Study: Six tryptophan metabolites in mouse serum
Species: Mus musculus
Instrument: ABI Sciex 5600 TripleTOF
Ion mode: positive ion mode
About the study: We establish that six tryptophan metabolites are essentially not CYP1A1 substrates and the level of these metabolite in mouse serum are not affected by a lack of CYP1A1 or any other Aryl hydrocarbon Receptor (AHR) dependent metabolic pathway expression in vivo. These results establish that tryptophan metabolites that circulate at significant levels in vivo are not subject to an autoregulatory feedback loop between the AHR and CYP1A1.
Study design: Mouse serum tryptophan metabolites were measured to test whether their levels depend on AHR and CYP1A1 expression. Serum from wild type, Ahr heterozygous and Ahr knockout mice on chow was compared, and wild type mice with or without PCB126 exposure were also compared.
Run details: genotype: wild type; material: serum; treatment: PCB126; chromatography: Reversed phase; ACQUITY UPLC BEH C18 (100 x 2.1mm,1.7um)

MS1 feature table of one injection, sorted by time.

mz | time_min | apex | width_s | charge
517.2975 | 4.75 | 3.8e2 | 43 | -
445.2426 | 4.75 | 3.6e2 | 109 | -
503.2844 | 4.75 | 3.6e2 | 12 | -
371.3187 | 4.75 | 3.4e2 | 10 | -
352.2394 | 4.75 | 3.0e2 | 59 | -
623.1198 | 4.75 | 2.9e2 | 7 | -
575.3370 | 4.75 | 2.7e2 | 10 | -
153.0900 | 4.75 | 2.3e2 | 17 | -
137.9635 | 4.75 | 1.9e2 | 33 | -
83.9410 | 4.75 | 1.6e2 | 19 | -
225.1121 | 4.75 | 1.5e2 | 33 | -
160.9645 | 4.75 | 1.5e2 | 12 | -
155.1067 | 4.75 | 1.5e2 | 14 | -
357.1519 | 4.75 | 1.3e2 | 26 | -
77.9982 | 4.75 | 1.1e2 | 57 | -
200.0982 | 4.75 | 9.7e1 | 24 | -
110.9603 | 4.75 | 9.6e1 | 33 | -
108.9607 | 4.75 | 7.2e1 | 19 | -
365.0848 | 4.79 | 3.9e2 | 12 | -
55.0084 | 4.79 | 2.7e2 | 107 | -
171.1002 | 4.79 | 1.5e2 | 19 | -
373.1870 | 4.79 | 1.3e2 | 14 | -
120.9685 | 4.79 | 6.9e1 | 17 | -
301.0755 | 4.83 | 9.0e1 | 26 | -
305.1574 | 4.87 | 1.7e3 | 10 | 1
213.0738 | 4.87 | 1.5e3 | 10 | -
173.0804 | 4.87 | 8.4e2 | 10 | -
134.0597 | 4.87 | 6.1e2 | 12 | -
232.9767 | 4.87 | 5.2e2 | 17 | -
277.0135 | 4.87 | 2.8e2 | 14 | -
821.3688 | 4.87 | 1.5e2 | 45 | -
133.0511 | 4.87 | 1.3e2 | 12 | -
390.1870 | 4.91 | 9.8e2 | 7 | -
308.9638 | 4.91 | 7.2e2 | 12 | 1
292.9911 | 4.91 | 6.0e2 | 14 | -
257.9812 | 4.91 | 5.9e2 | 12 | -
132.0440 | 4.91 | 5.0e2 | 12 | -
318.0392 | 4.91 | 1.9e2 | 10 | -
542.3904 | 4.91 | 1.9e2 | 19 | -
402.2174 | 4.91 | 1.4e2 | 21 | -
